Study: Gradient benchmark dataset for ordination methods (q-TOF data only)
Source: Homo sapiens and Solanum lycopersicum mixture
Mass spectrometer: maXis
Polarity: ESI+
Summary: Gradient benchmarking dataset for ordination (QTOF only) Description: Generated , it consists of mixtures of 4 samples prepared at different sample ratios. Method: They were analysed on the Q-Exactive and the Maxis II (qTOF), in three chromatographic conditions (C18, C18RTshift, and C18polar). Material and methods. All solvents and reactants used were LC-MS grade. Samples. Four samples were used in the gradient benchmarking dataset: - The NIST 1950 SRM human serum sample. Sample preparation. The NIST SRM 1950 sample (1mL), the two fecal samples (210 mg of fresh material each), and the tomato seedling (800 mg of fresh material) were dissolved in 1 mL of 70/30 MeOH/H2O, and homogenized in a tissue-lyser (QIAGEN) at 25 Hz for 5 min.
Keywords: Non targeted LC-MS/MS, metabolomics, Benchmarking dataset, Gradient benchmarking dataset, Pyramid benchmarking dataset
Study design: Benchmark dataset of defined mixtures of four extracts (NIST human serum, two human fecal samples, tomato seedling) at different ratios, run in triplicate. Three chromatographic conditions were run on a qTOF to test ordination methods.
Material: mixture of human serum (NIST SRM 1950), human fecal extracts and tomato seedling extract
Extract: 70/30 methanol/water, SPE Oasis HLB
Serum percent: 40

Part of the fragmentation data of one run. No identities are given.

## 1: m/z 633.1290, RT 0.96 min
{158.9931, 7%} {203.0165, 7%} {219.0201, 6%} {237.0234, 6%} {288.0577, 4%} {303.0494, 62%} {324.0188, 15%} {325.0304, 23%} {331.0981, 100%} {332.1025, 10%} {332.2334, 5%} {339.2207, 4%} {347.0646, 5%} {353.1784, 5%} {377.0158, 25%} {378.0188, 6%} {394.9646, 6%} {395.0323, 20%} {396.0364, 4%} {420.0428, 5%} {485.0359, 6%} {487.0880, 8%} {503.0376, 5%} {504.0641, 5%} {521.0471, 5%} {622.0311, 42%} {623.0378, 4%} {631.0978, 6%}

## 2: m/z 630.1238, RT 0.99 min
{85.0275, 8%} {158.9938, 7%} {161.0180, 4%} {177.0076, 5%} {185.0155, 6%} {185.0382, 5%} {201.0046, 10%} {203.0221, 8%} {219.0162, 18%} {243.0822, 7%} {245.0296, 5%} {261.0359, 4%} {269.0355, 5%} {303.0485, 100%} {304.0532, 16%} {324.0259, 7%} {325.0323, 27%} {331.0992, 85%} {360.0063, 5%} {377.0180, 23%} {395.0227, 14%} {401.0074, 5%} {419.0357, 9%} {485.0494, 9%} {486.0440, 5%} {487.0715, 8%} {503.0338, 6%} {521.0521, 6%}

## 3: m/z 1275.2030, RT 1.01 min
{303.0024, 6%} {303.0452, 7%} {363.0346, 10%} {416.9899, 9%} {419.0002, 5%} {428.9900, 5%} {431.0049, 6%} {443.0050, 16%} {454.9948, 5%} {503.0260, 13%} {504.0255, 5%} {518.0282, 6%} {519.0239, 100%} {520.0253, 27%} {521.0431, 10%} {522.0309, 7%} {633.1438, 6%} {634.1583, 8%} {657.8910, 5%} {658.0059, 57%} {658.9997, 37%} {659.9637, 6%} {659.9998, 9%} {661.0081, 7%} {664.1183, 5%} {665.0858, 41%} {666.0858, 16%} {667.0852, 10%}

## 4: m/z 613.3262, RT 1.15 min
{251.1222, 7%} {303.0505, 100%} {304.0514, 29%} {334.1587, 7%} {335.1620, 9%}

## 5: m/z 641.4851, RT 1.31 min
{267.0010, 4%} {317.1809, 4%} {351.9666, 4%} {373.9654, 7%} {455.9890, 5%} {517.9977, 9%} {538.0124, 8%} {540.0062, 8%} {541.9983, 6%} {562.0266, 7%} {582.0159, 14%} {582.3478, 4%} {602.0257, 100%} {603.0183, 11%} {617.9774, 5%} {637.9840, 5%} {639.9747, 11%}

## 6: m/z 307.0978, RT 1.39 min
{103.0531, 6%} {119.0849, 7%} {121.0248, 6%} {149.1341, 7%} {220.8748, 7%} {223.0674, 5%} {231.0307, 6%} {233.1108, 7%} {261.1005, 100%} {262.1070, 13%} {263.1014, 7%}

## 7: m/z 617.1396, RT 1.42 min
{99.9975, 12%} {125.9919, 12%} {157.1322, 11%} {308.0268, 18%} {331.1031, 39%} {335.1663, 16%} {339.2191, 9%} {393.9639, 19%} {413.9765, 12%} {415.9705, 9%} {455.9818, 18%} {475.9994, 11%} {477.9910, 21%} {520.0005, 9%} {540.0010, 64%} {558.0192, 35%} {617.1477, 100%}

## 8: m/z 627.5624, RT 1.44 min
{161.0140, 4%} {201.0058, 6%} {250.9118, 5%} {253.0444, 5%} {287.0520, 10%} {311.9441, 5%} {354.9857, 5%} {361.0209, 14%} {379.0330, 23%} {413.9675, 4%} {477.9841, 4%} {478.9917, 4%} {479.9935, 4%} {488.0583, 4%} {505.0681, 7%} {540.0125, 5%} {541.9667, 5%} {542.0074, 20%} {543.0375, 6%} {559.0203, 4%} {560.0275, 5%} {621.9722, 8%} {622.0289, 33%} {623.0309, 6%} {624.0323, 100%} {625.0336, 41%}

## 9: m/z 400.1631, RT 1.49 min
{113.9628, 8%} {115.9589, 40%} {131.9747, 7%} {133.9692, 55%} {151.9780, 7%} {204.9709, 8%} {221.1060, 100%} {222.1094, 17%} {227.9936, 5%} {229.9214, 7%} {246.9181, 5%} {247.1190, 7%} {247.9285, 12%} {271.9301, 12%} {287.9447, 7%} {309.9550, 8%} {311.9435, 9%} {313.9426, 7%} {329.9573, 6%} {339.2214, 13%} {352.1995, 15%} {353.2136, 5%} {353.9581, 8%} {373.9654, 14%} {375.9630, 7%} {393.9714, 7%} {395.9614, 7%} {397.9577, 10%}

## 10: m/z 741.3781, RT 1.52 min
{111.0462, 39%} {121.0070, 35%} {173.0573, 37%} {622.0269, 100%}

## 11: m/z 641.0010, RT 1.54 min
{339.2216, 5%} {415.9738, 4%} {455.9845, 5%} {457.9782, 5%} {518.0126, 7%} {538.0024, 7%} {540.0074, 7%} {582.0240, 10%} {602.0195, 100%} {603.0124, 15%} {604.0182, 4%} {637.9777, 5%}

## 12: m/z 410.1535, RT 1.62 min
{175.0266, 11%} {202.1039, 12%} {227.0945, 11%} {254.0833, 11%} {266.9260, 12%} {267.0616, 14%} {272.0851, 28%} {273.1002, 22%} {285.1030, 55%} {286.0945, 15%} {317.1007, 11%} {321.2090, 17%} {339.2227, 47%} {373.9729, 12%} {374.1404, 27%} {375.1402, 14%} {392.1482, 100%} {393.1507, 39%}

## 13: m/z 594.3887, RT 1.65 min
{112.0737, 16%} {124.1114, 2%} {161.1320, 2%} {255.2110, 5%} {574.3732, 6%} {575.3762, 2%} {576.2733, 2%} {576.3892, 100%} {577.3926, 38%} {578.3966, 7%}

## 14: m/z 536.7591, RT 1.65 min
{84.0796, 8%} {91.0392, 4%} {97.0260, 5%} {112.0738, 49%} {115.0385, 5%} {121.1027, 5%} {124.1121, 10%} {127.0369, 7%} {136.0763, 5%} {145.0479, 5%} {147.1180, 5%} {149.0930, 4%} {161.1359, 5%} {162.1370, 4%} {215.1817, 4%} {253.1964, 8%} {255.2070, 3%} {287.6950, 4%} {329.0858, 4%} {414.3321, 36%} {415.3345, 9%} {457.2008, 4%} {479.1106, 4%} {479.1439, 7%} {527.7629, 100%} {528.2644, 36%} {528.7675, 17%} {529.2777, 4%}

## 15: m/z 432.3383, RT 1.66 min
{112.0736, 22%} {125.1168, 3%} {140.1079, 3%} {147.0474, 4%} {151.1115, 3%} {161.1303, 7%} {171.1180, 3%} {253.1936, 6%} {255.2096, 6%} {256.2161, 4%} {273.0741, 4%} {273.2216, 7%} {337.2121, 4%} {385.3277, 3%} {412.3163, 6%} {413.3199, 3%} {414.3380, 100%} {415.3424, 42%} {416.3652, 4%} {432.3445, 3%}

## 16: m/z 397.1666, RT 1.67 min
{91.0521, 9%} {113.9653, 3%} {115.9584, 10%} {118.0640, 17%} {131.0693, 5%} {131.9787, 5%} {133.9693, 11%} {144.0829, 8%} {146.0964, 8%} {151.9830, 3%} {162.0937, 6%} {164.0712, 21%} {190.0862, 100%} {191.0889, 14%} {192.0830, 4%} {221.1053, 11%} {245.9368, 4%} {247.1196, 4%} {247.9343, 3%} {266.1008, 4%} {268.9240, 3%} {285.9435, 3%} {290.0045, 3%} {330.9427, 3%} {331.9550, 3%} {337.2120, 3%} {351.1698, 64%} {352.1748, 14%}

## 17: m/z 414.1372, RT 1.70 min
{172.0983, 8%} {174.9911, 4%} {221.1080, 100%} {222.1117, 31%} {223.1188, 5%} {244.1261, 3%} {247.1237, 15%} {248.1219, 4%} {258.0263, 4%} {269.0739, 8%} {274.1095, 4%} {282.0837, 4%} {295.1268, 5%} {367.1577, 4%}

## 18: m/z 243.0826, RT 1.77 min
{103.0500, 5%} {118.0639, 5%} {128.0507, 2%} {130.0653, 10%} {143.0565, 3%} {145.0738, 29%} {146.0794, 2%} {147.0830, 2%} {155.0455, 6%} {157.0734, 4%} {170.0702, 33%} {171.0793, 3%} {172.0861, 86%} {173.0893, 12%} {183.0433, 2%} {197.0769, 4%} {198.0653, 100%} {199.0670, 13%} {200.0787, 14%} {216.0770, 93%} {217.0802, 11%} {218.0881, 2%} {225.0724, 5%}

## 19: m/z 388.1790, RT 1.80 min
{83.0585, 4%} {105.0698, 6%} {107.0473, 8%} {112.0858, 7%} {121.0614, 6%} {133.0636, 60%} {134.0666, 4%} {137.0473, 4%} {137.0646, 7%} {151.0383, 11%} {163.0728, 10%} {166.0500, 4%} {173.0608, 6%} {177.0498, 4%} {179.0785, 6%} {190.0866, 5%} {191.0697, 100%} {192.0735, 7%} {203.0816, 5%} {247.0534, 5%} {311.1227, 8%} {328.1500, 4%} {335.1415, 4%} {352.1632, 4%} {353.1567, 12%} {354.1562, 4%} {370.1761, 4%} {371.1617, 6%}

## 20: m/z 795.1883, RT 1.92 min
{110.0701, 56%} {155.0800, 8%} {166.0857, 6%} {235.1217, 7%} {263.1383, 100%} {264.1401, 13%} {273.1321, 6%} {284.1397, 5%} {310.1352, 20%} {311.1383, 18%} {322.1443, 6%} {350.1425, 10%} {352.1239, 5%} {382.1726, 5%} {400.2002, 10%} {464.2167, 8%} {492.2251, 9%} {577.2713, 10%} {580.2618, 6%} {602.0187, 8%} {622.0328, 6%} {655.2823, 12%} {656.2820, 5%} {705.3388, 7%} {709.9176, 7%} {711.9147, 9%} {729.9354, 12%} {792.3538, 10%}

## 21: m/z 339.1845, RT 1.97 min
{136.0742, 41%} {137.0751, 9%} {148.0816, 4%} {161.0055, 4%} {164.0708, 100%} {165.0714, 17%} {174.9556, 4%} {182.0837, 6%} {183.0787, 4%} {240.0631, 4%} {253.0410, 4%} {301.1456, 4%}

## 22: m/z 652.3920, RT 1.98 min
{121.0634, 5%} {147.1126, 4%} {161.0926, 5%} {161.1309, 14%} {163.0577, 4%} {164.1100, 8%} {165.0912, 7%} {177.0560, 4%} {178.1202, 4%} {182.1185, 5%} {215.1802, 4%} {255.2101, 26%} {256.2148, 8%} {273.2191, 5%} {412.3211, 5%} {435.2752, 21%} {436.2726, 7%} {545.3487, 21%} {546.3486, 9%} {574.3701, 21%} {575.3666, 12%} {592.3820, 100%} {593.3867, 18%} {594.4011, 4%} {602.0155, 4%} {622.0213, 7%} {634.3942, 14%} {635.3973, 6%}

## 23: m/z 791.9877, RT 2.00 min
{110.0698, 57%} {155.0785, 6%} {183.0746, 6%} {209.1068, 8%} {213.0873, 13%} {217.1350, 6%} {263.1375, 100%} {264.1416, 15%} {283.1389, 6%} {310.1425, 23%} {311.1347, 15%} {312.1420, 6%} {350.1451, 8%} {372.1700, 7%} {382.1868, 7%} {400.1995, 8%} {415.2099, 6%} {421.1841, 8%} {443.2014, 11%} {464.2128, 12%} {465.2184, 7%} {492.2191, 8%} {577.2760, 7%} {577.7693, 6%} {655.2910, 8%} {711.9313, 7%} {729.9370, 9%} {764.3392, 6%}

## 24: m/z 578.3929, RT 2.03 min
{114.0901, 6%} {124.1040, 3%} {126.1265, 10%} {145.1003, 8%} {147.1151, 20%} {159.1151, 8%} {161.1326, 23%} {162.1357, 3%} {173.1330, 5%} {185.1335, 4%} {199.1492, 3%} {213.1651, 3%} {215.1828, 5%} {253.1941, 3%} {255.2108, 100%} {256.2137, 19%} {273.2242, 7%} {274.2243, 3%} {311.1917, 3%} {332.0922, 3%} {349.1810, 3%} {416.3466, 3%} {435.2736, 17%} {436.2784, 7%} {560.3924, 39%} {561.4002, 13%} {562.3912, 3%} {576.3829, 7%}

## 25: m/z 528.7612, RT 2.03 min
{79.0523, 14%} {97.0270, 11%} {116.0362, 16%} {119.0863, 12%} {126.1235, 18%} {127.0385, 34%} {147.1203, 14%} {159.1174, 10%} {161.1328, 53%} {162.1390, 20%} {179.1399, 11%} {181.0440, 13%} {185.1318, 12%} {255.2132, 39%} {264.1438, 11%} {273.2181, 19%} {279.2032, 15%} {297.2087, 13%} {329.0872, 10%} {391.1753, 11%} {398.3309, 14%} {416.3558, 100%} {417.3526, 34%} {423.1818, 13%} {457.2073, 24%} {479.1366, 24%} {519.7725, 26%} {520.2656, 19%}

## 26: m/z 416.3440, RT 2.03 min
{109.0250, 5%} {109.0984, 8%} {124.1103, 8%} {126.1193, 5%} {147.1167, 9%} {159.0866, 7%} {159.1119, 9%} {161.1045, 8%} {161.1312, 32%} {162.1314, 14%} {164.9489, 5%} {173.1335, 6%} {183.0758, 7%} {202.1067, 6%} {213.0640, 9%} {219.1076, 5%} {255.2128, 38%} {256.0527, 9%} {256.2141, 13%} {271.1167, 5%} {273.2226, 45%} {274.2177, 7%} {277.0951, 7%} {372.2020, 5%} {398.3441, 25%} {399.3475, 12%} {414.3429, 7%} {416.3489, 100%}

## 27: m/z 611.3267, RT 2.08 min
{83.0482, 7%} {111.0433, 6%} {117.0546, 8%} {133.0840, 12%} {147.0444, 8%} {166.0884, 9%} {173.0794, 8%} {180.1038, 8%} {181.0846, 7%} {217.1083, 11%} {223.1139, 6%} {233.0702, 8%} {261.1249, 6%} {273.2148, 8%} {300.1772, 7%} {343.1699, 8%} {344.1757, 7%} {345.1800, 64%} {346.1825, 12%} {437.2433, 6%} {470.2642, 100%} {471.2710, 16%} {481.2750, 9%} {486.2600, 65%} {487.2515, 13%} {608.3180, 7%} {608.8189, 6%} {609.3215, 12%}

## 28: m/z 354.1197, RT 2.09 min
{183.0283, 2%} {209.0273, 8%} {210.0365, 100%} {211.0386, 18%} {212.0337, 6%} {221.1070, 51%} {222.1088, 5%} {247.1242, 5%} {248.1266, 2%} {253.0794, 78%} {254.0838, 15%} {255.0755, 3%} {279.0972, 19%} {280.0994, 6%}

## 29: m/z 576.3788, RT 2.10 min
{86.0947, 4%} {133.0992, 5%} {135.1150, 7%} {136.0797, 4%} {140.1048, 4%} {142.1221, 10%} {145.0473, 4%} {146.1053, 9%} {147.1170, 4%} {161.1327, 23%} {168.0629, 4%} {173.1313, 9%} {243.0887, 4%} {248.1967, 4%} {255.2104, 100%} {256.2134, 31%} {273.2195, 9%} {337.2014, 5%} {339.2209, 13%} {368.3304, 4%} {396.3242, 24%} {398.3346, 4%} {414.3347, 17%} {415.3392, 7%} {435.2715, 18%} {481.2713, 5%} {573.3528, 4%}

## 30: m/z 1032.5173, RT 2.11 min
{85.0307, 44%} {115.0408, 88%} {145.0481, 78%} {153.0549, 43%} {163.0647, 48%} {323.1888, 44%} {396.3351, 71%} {414.3381, 100%} {415.3540, 78%} {576.3873, 64%} {622.0407, 55%} {653.1550, 46%} {687.0406, 50%} {1028.5148, 51%}

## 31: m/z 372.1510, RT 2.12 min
{109.1034, 2%} {120.0538, 3%} {123.9930, 3%} {138.9863, 2%} {148.0498, 44%} {148.0872, 14%} {149.0511, 3%} {176.0809, 100%} {177.0853, 8%} {237.1138, 3%} {239.1155, 2%} {243.9395, 2%} {247.9317, 6%} {269.9359, 3%} {353.9576, 3%}

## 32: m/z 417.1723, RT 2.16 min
{107.0482, 58%} {108.0527, 3%} {130.0648, 27%} {144.0788, 4%} {146.0592, 15%} {147.0636, 3%} {188.0696, 100%} {189.0724, 7%} {200.0685, 3%} {205.0957, 2%} {234.0901, 22%} {235.0967, 3%} {248.1069, 4%} {294.1116, 34%} {295.1155, 5%} {311.1380, 2%}

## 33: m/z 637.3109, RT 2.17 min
{110.0712, 2%} {120.0780, 3%} {133.0828, 3%} {136.0776, 3%} {181.0499, 2%} {201.0532, 2%} {213.1227, 2%} {229.1520, 2%} {288.1085, 3%} {289.1128, 3%} {329.1350, 2%} {337.2086, 3%} {341.0930, 2%} {343.1648, 41%} {344.1722, 100%} {345.1075, 2%} {345.1761, 27%} {346.1722, 6%} {396.2293, 2%} {469.2558, 13%} {470.2578, 7%} {498.0009, 2%} {512.2395, 16%} {513.2295, 6%} {581.9990, 3%} {602.0255, 8%} {635.2028, 2%} {635.2944, 3%}

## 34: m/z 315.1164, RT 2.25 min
{91.0521, 4%} {103.0520, 5%} {105.0696, 18%} {107.0476, 23%} {121.0624, 4%} {123.0422, 38%} {124.0430, 3%} {133.0634, 100%} {134.0686, 10%} {145.0634, 35%} {146.0681, 9%} {149.0604, 8%} {155.0598, 5%} {161.0633, 8%} {162.0651, 6%} {165.0564, 5%} {174.0711, 5%} {175.0750, 8%} {177.0566, 4%} {190.0610, 3%} {199.0870, 3%} {229.1306, 4%} {233.0956, 3%} {236.0834, 3%} {247.0791, 3%} {251.1055, 3%} {264.0782, 8%} {279.1039, 9%}

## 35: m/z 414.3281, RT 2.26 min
{107.0435, 18%} {107.0816, 21%} {131.0884, 20%} {138.0552, 13%} {145.1017, 14%} {147.1117, 15%} {157.1008, 55%} {159.1144, 20%} {161.1303, 18%} {173.1319, 17%} {175.1112, 22%} {183.1148, 18%} {184.0571, 17%} {197.1332, 14%} {237.0196, 13%} {253.1963, 100%} {254.2030, 37%} {271.1735, 14%} {271.2084, 43%} {272.2175, 24%} {285.0669, 23%} {294.1389, 61%} {315.2304, 15%} {396.3299, 68%} {397.3340, 32%}

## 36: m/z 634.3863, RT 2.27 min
{121.1012, 3%} {131.0854, 5%} {133.0999, 3%} {140.1069, 3%} {147.1165, 5%} {149.0947, 18%} {157.1004, 10%} {159.1149, 3%} {163.1112, 5%} {166.1212, 3%} {180.1368, 3%} {253.1954, 51%} {254.1987, 10%} {271.2060, 22%} {272.2104, 4%} {377.2822, 3%} {433.2585, 12%} {434.2570, 3%} {517.3129, 3%} {545.3480, 19%} {546.3502, 7%} {556.3621, 8%} {557.3663, 3%} {574.3753, 100%} {575.3781, 34%} {576.3843, 9%} {616.3853, 9%} {617.3856, 6%}

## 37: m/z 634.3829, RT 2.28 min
{121.0999, 3%} {131.0850, 8%} {145.0491, 4%} {145.1007, 4%} {147.1164, 6%} {149.0955, 22%} {157.0995, 10%} {159.1155, 4%} {162.1282, 4%} {163.1103, 8%} {166.1216, 3%} {171.1151, 3%} {180.1406, 3%} {253.1953, 60%} {254.1986, 12%} {271.2072, 24%} {272.2110, 3%} {377.2825, 3%} {433.2599, 14%} {434.2597, 5%} {545.3499, 17%} {546.3515, 7%} {556.3651, 8%} {574.3732, 100%} {575.3784, 34%} {576.3821, 9%} {616.3899, 12%} {617.3879, 4%}

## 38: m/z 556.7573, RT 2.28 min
{121.0998, 21%} {131.0839, 26%} {149.0926, 40%} {157.0997, 42%} {163.1121, 27%} {175.1111, 16%} {201.0050, 19%} {219.0156, 20%} {237.0280, 22%} {253.1956, 44%} {279.0399, 18%} {316.6775, 19%} {325.6839, 18%} {363.0588, 40%} {388.7007, 29%} {412.3181, 25%} {414.3365, 86%} {415.3496, 23%} {423.0851, 20%} {456.2085, 25%} {456.6983, 23%} {469.7268, 26%} {472.3434, 18%} {526.7571, 100%} {527.2610, 58%} {527.7603, 25%} {528.2624, 16%} {535.7502, 28%}

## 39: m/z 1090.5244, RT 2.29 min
{97.0219, 6%} {127.0385, 6%} {145.0491, 15%} {149.0962, 10%} {163.0637, 7%} {199.0590, 4%} {253.1944, 18%} {259.0844, 5%} {271.2048, 9%} {295.1057, 8%} {325.1126, 8%} {365.2845, 8%} {383.2939, 10%} {394.3125, 11%} {395.2973, 4%} {412.3243, 5%} {413.3201, 4%} {454.3387, 4%} {472.3471, 5%} {574.3740, 4%} {576.3847, 6%} {1001.5175, 5%} {1030.5219, 100%} {1031.4465, 9%} {1031.5272, 54%} {1032.5221, 31%} {1033.5221, 10%} {1072.5386, 7%}

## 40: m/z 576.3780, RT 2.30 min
{97.0268, 4%} {107.0840, 5%} {109.0997, 6%} {114.0905, 14%} {121.0993, 7%} {124.1105, 7%} {126.1263, 10%} {131.0842, 4%} {133.1003, 6%} {143.0848, 5%} {145.1005, 7%} {147.1162, 15%} {157.1009, 32%} {158.1033, 4%} {159.1160, 11%} {171.1162, 7%} {173.1317, 5%} {197.1322, 5%} {211.1491, 4%} {253.1955, 100%} {254.1984, 21%} {271.2055, 21%} {272.2108, 4%} {396.3265, 5%} {433.2588, 8%} {558.3803, 91%} {559.3826, 32%} {560.3853, 6%}

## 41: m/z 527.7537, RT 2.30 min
{97.0274, 13%} {115.0378, 10%} {124.1107, 11%} {126.1263, 18%} {127.0379, 16%} {133.0995, 13%} {145.0489, 22%} {147.1166, 11%} {157.1006, 32%} {159.1163, 14%} {163.0597, 10%} {253.1954, 48%} {254.1999, 12%} {271.2051, 9%} {329.0859, 11%} {396.3267, 11%} {414.3375, 76%} {415.3424, 21%} {446.7362, 10%} {456.2006, 68%} {456.7007, 32%} {457.2060, 10%} {461.7453, 20%} {462.2481, 12%} {479.1389, 26%} {518.7606, 100%} {519.2604, 66%} {519.7635, 27%}

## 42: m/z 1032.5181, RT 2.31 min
{115.0362, 6%} {127.0382, 8%} {133.0476, 9%} {145.0494, 23%} {163.0607, 16%} {253.1951, 28%} {254.1970, 5%} {259.0807, 6%} {271.2062, 15%} {295.1031, 9%} {325.1137, 8%} {396.3268, 60%} {397.3315, 18%} {414.3382, 100%} {415.3399, 33%} {576.3900, 42%} {577.3951, 14%} {870.4889, 5%} {900.4992, 7%} {1014.5373, 6%}

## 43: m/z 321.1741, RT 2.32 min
{93.0526, 2%} {97.0647, 2%} {106.0661, 2%} {108.0546, 4%} {108.0793, 100%} {109.0817, 13%} {122.0956, 4%} {126.0892, 17%} {132.0832, 4%} {134.0980, 5%} {136.0749, 83%} {137.0779, 9%} {150.0907, 82%} {151.0941, 14%} {160.0794, 4%} {168.0718, 2%} {168.1003, 33%} {169.1088, 7%} {178.0871, 27%} {179.0919, 5%} {194.1170, 3%} {196.0940, 10%} {197.0976, 3%} {202.1083, 4%} {233.1638, 6%} {261.1637, 2%} {285.1665, 4%} {303.1673, 3%}

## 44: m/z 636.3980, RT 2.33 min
{131.0853, 2%} {147.1167, 2%} {149.0952, 9%} {161.1321, 6%} {163.1109, 4%} {255.2108, 35%} {256.2144, 7%} {273.2220, 6%} {435.2746, 28%} {436.2781, 7%} {547.3639, 17%} {548.3679, 6%} {558.3801, 6%} {559.3770, 3%} {576.3898, 100%} {577.3935, 35%} {578.3964, 7%} {618.4008, 9%} {619.4039, 3%}

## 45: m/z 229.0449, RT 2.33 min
{103.0539, 8%} {127.0508, 3%} {128.0609, 34%} {129.0683, 18%} {131.0490, 12%} {132.0539, 2%} {139.0540, 18%} {144.0562, 2%} {155.0585, 6%} {156.0616, 3%} {157.0643, 100%} {158.0682, 19%} {168.0560, 8%} {173.0571, 4%} {184.0510, 8%} {185.0584, 24%} {186.0616, 4%} {195.0547, 4%} {200.0446, 5%}

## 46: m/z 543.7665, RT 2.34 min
{97.0281, 18%} {109.0223, 7%} {127.0367, 14%} {131.0835, 7%} {140.1063, 7%} {145.0492, 41%} {145.1028, 7%} {147.1165, 15%} {149.0948, 16%} {161.1322, 35%} {163.0592, 11%} {163.1106, 13%} {166.1228, 9%} {255.2093, 62%} {256.2142, 11%} {271.2054, 9%} {273.2195, 39%} {274.2251, 7%} {275.9922, 8%} {385.3116, 23%} {396.3190, 9%} {414.3371, 100%} {415.3417, 22%} {416.3535, 20%} {435.2756, 30%} {474.3560, 66%} {475.3631, 8%} {534.7722, 10%}

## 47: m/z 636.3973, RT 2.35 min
{131.0842, 4%} {140.1064, 2%} {147.1159, 4%} {149.0953, 13%} {159.1163, 2%} {161.1320, 8%} {162.1290, 2%} {163.1112, 7%} {180.1380, 2%} {255.2110, 48%} {256.2148, 10%} {273.2212, 8%} {435.2744, 31%} {436.2784, 9%} {519.3314, 2%} {547.3631, 17%} {548.3682, 6%} {558.3806, 8%} {559.3785, 3%} {576.3895, 100%} {577.3928, 38%} {578.3969, 7%} {618.4012, 11%} {619.4033, 4%}

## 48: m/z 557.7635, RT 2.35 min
{121.1005, 4%} {127.0382, 4%} {131.0857, 9%} {145.0483, 6%} {147.1159, 5%} {149.0954, 21%} {161.1320, 21%} {162.1312, 4%} {163.1122, 12%} {255.2103, 15%} {273.2220, 5%} {414.3399, 10%} {415.3411, 4%} {435.2737, 5%} {457.2074, 68%} {457.7083, 31%} {458.2094, 12%} {474.3584, 7%} {479.1328, 5%} {513.2571, 6%} {518.7603, 11%} {519.2560, 15%} {519.7567, 8%} {527.7651, 100%} {528.2668, 54%} {528.7689, 24%} {529.2698, 5%} {548.7689, 6%}

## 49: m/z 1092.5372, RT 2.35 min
{115.0385, 3%} {127.0392, 2%} {145.0486, 9%} {149.0951, 6%} {163.0588, 9%} {163.1103, 3%} {166.1218, 2%} {255.2096, 9%} {273.2207, 9%} {295.1054, 3%} {325.1140, 4%} {385.3065, 3%} {414.3352, 4%} {435.2731, 2%} {576.3892, 3%} {636.4114, 3%} {1003.5138, 4%} {1004.5152, 3%} {1032.5396, 100%} {1033.5430, 50%} {1034.5453, 18%} {1035.5532, 3%} {1074.5580, 5%}

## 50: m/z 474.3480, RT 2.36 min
{121.1007, 4%} {131.0825, 7%} {140.1046, 5%} {145.1013, 5%} {147.1160, 5%} {149.0952, 24%} {149.1318, 3%} {159.1182, 5%} {161.1317, 34%} {162.1318, 6%} {163.1095, 9%} {173.1345, 3%} {215.1792, 2%} {255.2110, 31%} {256.2173, 5%} {273.2207, 100%} {274.2251, 18%} {357.2740, 4%} {385.3108, 26%} {386.3094, 6%} {396.3249, 12%} {397.3318, 6%} {414.2790, 3%} {414.3371, 89%} {415.3418, 26%} {416.3458, 3%} {456.3485, 13%} {457.3521, 3%}

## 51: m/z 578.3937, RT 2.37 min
{91.0379, 2%} {97.0269, 2%} {107.0841, 3%} {114.0901, 10%} {121.1003, 2%} {124.1108, 5%} {126.1261, 8%} {127.0382, 3%} {133.1001, 3%} {135.1157, 3%} {145.0491, 4%} {145.1002, 6%} {147.1158, 13%} {159.1159, 8%} {161.1319, 32%} {162.1354, 4%} {173.1324, 5%} {199.1479, 3%} {255.2106, 100%} {256.2141, 21%} {273.2216, 12%} {274.2253, 2%} {398.3403, 3%} {435.2740, 21%} {436.2775, 6%} {560.3949, 76%} {561.3972, 29%} {562.3990, 5%}
